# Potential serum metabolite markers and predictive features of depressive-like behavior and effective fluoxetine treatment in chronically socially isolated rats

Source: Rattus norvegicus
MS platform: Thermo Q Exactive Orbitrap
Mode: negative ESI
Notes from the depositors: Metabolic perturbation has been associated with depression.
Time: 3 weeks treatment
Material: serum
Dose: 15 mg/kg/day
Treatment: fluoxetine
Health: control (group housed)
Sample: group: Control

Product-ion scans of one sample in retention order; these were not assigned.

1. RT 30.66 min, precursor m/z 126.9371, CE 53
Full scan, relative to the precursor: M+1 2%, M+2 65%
data = [(51.6120,43),(82.9467,100),(84.1104,46),(92.3133,52)]

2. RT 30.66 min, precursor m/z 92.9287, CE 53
data = [(50.9016,39),(65.0143,67),(75.9447,46),(92.9288,100)]

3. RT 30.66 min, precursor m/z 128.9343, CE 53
data = [(72.8089,52),(84.9436,100),(85.5188,58),(89.2352,52),(120.1499,62)]

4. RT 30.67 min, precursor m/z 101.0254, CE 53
data = [(60.1982,100)]

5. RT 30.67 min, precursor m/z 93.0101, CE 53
data = [(64.0152,48),(65.0145,93),(93.0105,100)]

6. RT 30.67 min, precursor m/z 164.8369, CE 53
data = [(50.2731,63),(54.2611,75),(55.3771,84),(56.2999,75),(63.4784,74),(111.9491,100)]

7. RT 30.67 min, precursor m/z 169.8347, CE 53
data = [(51.9602,34),(54.5050,32),(72.4156,41),(77.6512,42),(126.3573,43),(134.8665,100),(164.5213,39)]

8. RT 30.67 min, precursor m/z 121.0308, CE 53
data = [(51.7296,48),(63.5835,48),(69.9549,56),(78.3271,55),(91.9743,100),(94.4940,61),(121.0309,76)]

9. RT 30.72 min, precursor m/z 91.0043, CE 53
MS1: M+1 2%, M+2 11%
data = [(59.7432,64),(77.1113,100)]

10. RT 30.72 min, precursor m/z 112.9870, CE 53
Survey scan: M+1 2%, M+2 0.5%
data = [(50.8410,13),(55.2500,15),(65.8907,16),(68.9959,100),(71.4897,15),(102.5350,16)]

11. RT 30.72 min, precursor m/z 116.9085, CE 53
data = [(58.9162,14),(73.0297,20),(76.9913,13),(81.9300,15),(91.9744,16),(99.9268,100)]

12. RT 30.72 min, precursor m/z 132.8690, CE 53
data = [(74.4560,30),(85.4736,27),(132.8695,100)]

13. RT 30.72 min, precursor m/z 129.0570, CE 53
data = [(51.1888,75),(85.1634,79),(91.3953,76),(95.2039,100),(103.3594,84),(111.6107,83)]

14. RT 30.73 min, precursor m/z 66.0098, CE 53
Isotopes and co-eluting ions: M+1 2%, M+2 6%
data = [(59.2922,6),(66.0098,100)]

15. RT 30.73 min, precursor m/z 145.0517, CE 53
data = [(59.4747,73),(62.7421,78),(120.5590,88),(127.9361,89),(134.9968,100)]

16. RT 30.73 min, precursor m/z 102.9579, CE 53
data = [(50.8561,94),(88.6086,94),(96.1761,100)]

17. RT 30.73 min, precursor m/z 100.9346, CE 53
data = [(58.4587,75),(83.4795,86),(99.1305,100)]

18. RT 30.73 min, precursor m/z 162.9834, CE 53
data = [(103.0409,100),(127.8576,99)]

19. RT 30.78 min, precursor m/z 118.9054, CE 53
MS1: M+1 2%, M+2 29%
data = [(50.2437,88),(50.4775,84),(74.9325,98),(94.4569,100)]

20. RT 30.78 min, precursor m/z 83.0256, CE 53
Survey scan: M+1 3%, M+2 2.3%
data = [(51.6901,43),(83.0257,100)]

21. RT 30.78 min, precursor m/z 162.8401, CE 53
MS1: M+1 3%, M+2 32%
data = [(50.0146,70),(61.9882,85),(73.4024,84),(81.7854,96),(86.1640,97),(140.8924,88),(157.6375,100)]

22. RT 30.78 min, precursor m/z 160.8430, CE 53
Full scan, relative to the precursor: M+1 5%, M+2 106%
data = [(91.9757,100),(93.0800,64),(94.8625,64),(160.8438,92)]

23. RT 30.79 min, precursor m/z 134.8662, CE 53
data = [(88.0297,51),(90.0216,49),(99.9267,65),(134.8670,100)]

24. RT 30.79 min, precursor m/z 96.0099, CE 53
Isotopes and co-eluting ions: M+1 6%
data = [(68.0141,100),(90.9318,42),(91.9758,43),(96.0099,52)]

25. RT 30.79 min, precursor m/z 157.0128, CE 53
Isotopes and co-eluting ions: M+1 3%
data = [(50.3397,63),(50.4351,56),(55.6840,68),(60.3411,63),(66.7366,69),(69.4960,69),(82.0179,68),(89.0252,100),(111.9308,68),(121.3224,66)]

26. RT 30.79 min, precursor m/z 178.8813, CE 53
data = [(52.4560,44),(53.7275,33),(57.0109,41),(57.9756,100),(59.9853,39),(93.4483,43)]

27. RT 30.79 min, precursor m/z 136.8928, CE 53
data = [(51.9360,60),(63.0008,76),(84.9550,79),(93.0355,100)]

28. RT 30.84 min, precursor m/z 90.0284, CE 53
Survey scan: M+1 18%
data = [(56.1695,15),(85.6133,17),(90.0283,100)]

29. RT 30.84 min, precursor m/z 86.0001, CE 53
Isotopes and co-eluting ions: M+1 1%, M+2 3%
data = [(54.2782,26),(60.2254,25),(86.0003,100)]

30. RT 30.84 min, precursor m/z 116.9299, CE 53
data = [(50.7158,11),(99.9267,95),(104.7699,21),(116.9301,100)]

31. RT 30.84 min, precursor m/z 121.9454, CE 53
data = [(61.9883,100),(72.9091,16),(82.3239,14),(89.7715,13)]

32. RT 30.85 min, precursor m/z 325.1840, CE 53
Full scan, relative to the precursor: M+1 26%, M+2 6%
data = [(79.9575,54),(91.9747,60),(119.0518,63),(146.9952,39),(171.8050,41),(183.0131,100),(204.1935,41),(325.1831,66)]

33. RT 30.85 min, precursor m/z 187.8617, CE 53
data = [(54.8373,86),(63.9296,79),(66.1301,93),(159.5005,97),(163.1799,100)]

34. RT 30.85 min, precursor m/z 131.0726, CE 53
data = [(52.5678,62),(53.9235,63),(70.1192,83),(72.0710,76),(73.1924,79),(81.1783,89),(90.4904,93),(91.1252,77),(127.6526,100)]

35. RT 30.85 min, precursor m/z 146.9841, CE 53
data = [(55.9153,3),(61.9883,100),(89.0251,4),(101.9527,3),(116.1208,3)]

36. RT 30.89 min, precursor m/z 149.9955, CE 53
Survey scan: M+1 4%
data = [(59.9929,56),(106.0064,60),(110.0041,56),(149.9952,100)]

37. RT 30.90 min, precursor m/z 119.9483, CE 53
data = [(50.3427,5),(51.0307,6),(60.1447,5),(61.9882,100),(62.6683,5),(71.6293,8),(104.8877,9),(113.7820,6)]

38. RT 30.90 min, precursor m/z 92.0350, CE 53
data = [(58.5313,44),(61.4673,46),(61.5386,43),(62.6351,47),(81.3485,54),(89.2758,47),(90.5039,44),(92.0355,100)]

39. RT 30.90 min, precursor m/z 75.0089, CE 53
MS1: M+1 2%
data = [(61.3823,47),(69.9118,52),(70.0951,58),(75.0089,100)]

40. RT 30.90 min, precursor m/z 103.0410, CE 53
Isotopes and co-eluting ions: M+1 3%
data = [(50.9820,78),(51.6184,97),(69.4083,100),(91.6215,89)]

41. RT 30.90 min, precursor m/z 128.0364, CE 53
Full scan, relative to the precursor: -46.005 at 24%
data = [(53.1860,77),(58.6067,91),(68.0811,85),(73.2700,83),(100.7227,100),(102.3249,82)]

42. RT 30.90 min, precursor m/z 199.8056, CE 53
data = [(61.8332,83),(67.1122,79),(106.1817,89),(130.4654,93),(184.2945,100)]

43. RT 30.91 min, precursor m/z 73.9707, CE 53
data = [(55.0084,92),(60.9377,87),(63.3829,100),(65.0452,98),(65.6624,93),(67.1898,92)]

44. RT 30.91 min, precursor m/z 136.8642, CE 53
data = [(61.7424,61),(64.2172,70),(70.7873,71),(84.4603,68),(87.0388,64),(93.0355,100),(100.3898,74),(104.0454,74),(129.8071,76)]

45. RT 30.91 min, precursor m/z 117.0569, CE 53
data = [(55.9358,18),(73.0297,41),(99.9269,100)]

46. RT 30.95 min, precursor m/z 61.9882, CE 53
data = [(61.9883,100)]

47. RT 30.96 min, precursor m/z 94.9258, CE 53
data = [(50.0300,50),(51.9157,49),(57.9904,52),(60.0771,42),(63.9643,50),(67.0496,44),(68.9875,64),(75.9216,49),(85.0086,54),(91.0970,61),(93.0442,52),(94.9256,100)]

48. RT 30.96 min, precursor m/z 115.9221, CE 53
data = [(55.2687,69),(70.6527,71),(78.1390,81),(91.9747,100),(100.5131,63)]

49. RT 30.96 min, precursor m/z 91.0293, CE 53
data = [(56.9436,97),(63.0550,88),(68.8954,87),(91.0294,100)]

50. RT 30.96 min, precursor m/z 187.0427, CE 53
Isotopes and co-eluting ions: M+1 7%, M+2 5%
data = [(51.9964,50),(63.9979,54),(81.0041,51),(111.8791,62),(115.0223,100),(130.9828,60),(187.0435,94)]

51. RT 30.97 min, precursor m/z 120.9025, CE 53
data = [(55.3794,89),(61.4339,100),(68.5297,98),(71.7846,90)]

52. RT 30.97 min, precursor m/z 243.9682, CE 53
data = [(55.6775,47),(57.2071,35),(58.5895,35),(62.8092,36),(91.9740,100),(99.9264,90),(102.2687,38),(103.6381,37),(105.5595,44),(125.4465,47),(134.7347,46)]

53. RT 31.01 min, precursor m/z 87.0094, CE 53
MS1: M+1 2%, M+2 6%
data = [(72.9213,89),(82.4642,100),(82.4765,95),(87.0094,95)]

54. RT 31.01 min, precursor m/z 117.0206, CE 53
data = [(57.0674,13),(73.0297,30),(89.9899,17),(99.9267,100),(104.8583,18)]

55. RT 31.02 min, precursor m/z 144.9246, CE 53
data = [(57.1914,76),(74.2341,91),(91.9718,83),(125.7650,100)]

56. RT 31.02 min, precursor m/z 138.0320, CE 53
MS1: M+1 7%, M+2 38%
data = [(76.7382,82),(89.2313,92),(109.2497,83),(126.4404,97),(128.5114,100),(134.6549,84)]

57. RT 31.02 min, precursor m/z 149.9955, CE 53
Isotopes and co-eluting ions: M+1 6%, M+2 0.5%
data = [(53.2899,83),(54.0702,80),(117.5547,100)]

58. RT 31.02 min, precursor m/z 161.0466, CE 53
data = [(62.9825,99),(72.4867,100)]

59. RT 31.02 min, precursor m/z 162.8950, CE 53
data = [(53.7754,67),(55.3764,78),(62.5299,77),(67.5002,77),(73.4126,80),(91.9733,95),(122.9729,100)]

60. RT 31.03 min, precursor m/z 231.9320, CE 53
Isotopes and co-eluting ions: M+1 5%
data = [(61.9881,92),(62.0839,74),(149.0259,100),(159.9741,78)]

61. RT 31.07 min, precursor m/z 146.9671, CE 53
data = [(61.9883,100),(73.6171,4),(75.8170,5),(94.2537,4)]

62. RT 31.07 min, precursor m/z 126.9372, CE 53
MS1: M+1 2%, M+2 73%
data = [(54.5135,81),(57.3788,79),(60.5965,83),(65.0628,86),(66.5894,71),(95.6410,76),(113.6871,100)]

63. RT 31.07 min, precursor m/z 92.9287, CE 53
data = [(51.0003,67),(51.6386,71),(53.9169,87),(65.0145,100),(65.1343,71)]

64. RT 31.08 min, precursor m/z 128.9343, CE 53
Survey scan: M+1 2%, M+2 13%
data = [(51.3019,70),(53.8106,72),(57.5495,71),(67.7112,93),(84.9436,100),(99.8380,81)]

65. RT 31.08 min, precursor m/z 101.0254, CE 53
data = [(59.3012,73),(78.3204,78),(78.8429,93),(79.3389,84),(79.6568,80),(80.0840,77),(80.6660,100),(95.0467,81),(95.5841,82)]

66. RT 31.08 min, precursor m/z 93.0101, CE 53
data = [(65.0146,85),(74.0930,50),(93.0105,100)]

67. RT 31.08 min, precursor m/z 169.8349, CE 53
data = [(63.4016,49),(82.1376,50),(100.8277,56),(134.8669,100),(138.2850,56)]

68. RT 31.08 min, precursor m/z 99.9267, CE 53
data = [(71.9898,88),(78.1062,100),(78.9654,96),(89.9629,95)]

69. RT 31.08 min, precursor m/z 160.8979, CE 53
data = [(54.0234,81),(91.9756,100),(120.0601,89)]

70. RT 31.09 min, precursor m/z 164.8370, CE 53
data = [(50.9672,100),(51.7144,72),(52.4960,71),(62.3219,87),(72.5832,92),(78.4404,88),(83.6766,93),(87.0267,86),(155.8531,96)]

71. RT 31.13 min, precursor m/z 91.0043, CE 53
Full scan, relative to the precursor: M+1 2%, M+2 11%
data = [(52.0178,87),(52.2714,92),(82.9854,100)]

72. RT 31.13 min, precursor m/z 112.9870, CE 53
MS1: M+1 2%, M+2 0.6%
data = [(68.9958,100),(72.9602,21),(79.9602,22),(83.0539,23),(94.8570,21)]

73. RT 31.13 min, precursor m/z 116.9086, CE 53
data = [(66.8838,16),(73.0296,26),(99.9269,100)]

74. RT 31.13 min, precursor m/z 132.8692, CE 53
data = [(50.6840,24),(51.2916,20),(52.8586,25),(53.5918,22),(55.9637,22),(132.8692,100)]
